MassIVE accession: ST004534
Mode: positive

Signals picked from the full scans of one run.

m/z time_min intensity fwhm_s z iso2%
512.467 0.79 6.5e4 9 - -
531.511 0.79 5.6e4 9 - -
533.493 0.79 5.6e4 9 - -
523.973 0.79 4.6e4 6 - -
535.398 0.80 1.1e5 9 - -
509.495 0.80 9.1e4 9 - -
530.237 0.80 8.6e4 9 - -
539.446 0.80 7.1e4 9 - -
521.343 0.80 6.5e4 9 - -
515.265 0.81 1.1e5 9 - -
530.390 0.81 9.8e4 9 - -
529.497 0.81 7.7e4 9 - -
501.499 0.81 7.4e4 9 - -
533.921 0.81 6.8e4 9 - -
515.445 0.81 6.6e4 9 - -
501.304 0.81 5.0e4 4 - -
509.362 0.81 4.8e4 3 - -
500.454 0.82 1.4e5 9 - -
539.516 0.82 6.6e4 9 - -
504.517 0.82 6.3e4 8 - -
509.255 0.82 6.1e4 9 - -
525.394 0.82 5.7e4 9 - -
529.530 0.82 5.6e4 9 - -
518.322 0.82 5.6e4 9 - -
515.373 0.83 2.0e5 9 - -
527.410 0.83 1.4e5 9 - -
513.393 0.83 1.2e5 9 - -
523.420 0.83 1.1e5 9 - -
539.410 0.83 1.0e5 9 - -
500.380 0.83 8.7e4 9 - -
522.418 0.83 8.1e4 9 - -
536.436 0.83 7.4e4 9 - -
507.477 0.83 6.7e4 9 - -
548.404 0.83 5.7e4 9 - -
525.250 0.85 1.2e5 9 - -
526.377 0.85 1.2e5 9 - -
535.544 0.85 1.1e5 9 - -
523.378 0.85 9.0e4 9 - -
542.428 0.85 8.6e4 4 - -
501.465 0.85 8.4e4 9 - -
504.342 0.85 7.4e4 9 - -
529.350 0.85 5.9e4 6 - -
556.442 0.89 2.2e5 10 - -
557.455 0.89 1.6e5 10 - -
555.515 0.89 7.8e4 5 - -
558.508 0.91 1.0e5 8 - -
562.527 0.91 6.9e4 4 - -
594.460 0.92 3.5e5 10 - -
574.320 0.92 1.0e5 7 - -
577.457 0.93 2.0e5 10 - -
572.385 0.93 9.3e4 5 - -
560.475 0.94 2.9e5 10 - -
553.378 0.94 1.1e5 8 - -
575.285 0.95 1.2e5 6 - -
551.355 0.96 2.1e5 10 - -
586.490 0.96 1.8e5 10 - -
581.420 0.96 1.2e5 9 - -
578.294 0.96 1.1e5 6 - -
550.629 0.96 1.0e5 9 - -
563.376 0.96 9.8e4 8 - -
581.540 0.98 3.2e5 10 - -
561.523 0.98 2.8e5 10 - -
562.490 0.98 2.7e5 10 - -
563.538 0.98 2.2e5 10 - -
584.473 0.98 1.2e5 9 - -
569.423 0.98 1.1e5 7 - -
552.376 0.99 2.8e5 10 - -
564.468 0.99 2.5e5 10 - -
586.539 1.00 6.7e5 10 - -
585.486 1.00 3.7e5 10 - -
560.439 1.00 2.8e5 10 - -
567.440 1.00 2.5e5 10 - -
590.427 1.00 1.8e5 10 - -
553.336 1.00 1.3e5 10 - -
565.481 1.00 1.2e5 9 - -
590.484 1.01 4.5e5 10 - -
588.505 1.01 1.9e5 10 - -
552.332 1.01 1.6e5 10 - -
561.398 1.01 1.5e5 10 - -
568.332 1.01 1.5e5 10 - -
563.322 1.01 7.9e4 10 - -
561.375 1.02 3.5e5 10 1 -
577.579 1.02 3.4e5 10 - -
593.503 1.02 3.0e5 10 - -
573.346 1.02 2.5e5 10 - -
560.300 1.02 2.4e5 10 - -
600.556 1.06 2.5e5 9 - -
610.300 1.06 2.5e5 9 - -
623.625 1.06 2.0e5 9 - -
634.582 1.06 1.8e5 9 - -
627.570 1.06 1.5e5 9 - -
606.516 1.06 1.4e5 9 - -
646.479 1.06 1.3e5 4 - -
630.357 1.06 1.2e5 9 - -
617.580 1.07 1.4e5 9 - -
622.299 1.07 1.3e5 9 - -
649.425 1.07 1.2e5 9 - -
648.464 1.07 1.2e5 9 - -
646.612 1.07 1.2e5 9 - -
620.564 1.07 1.0e5 4 - -
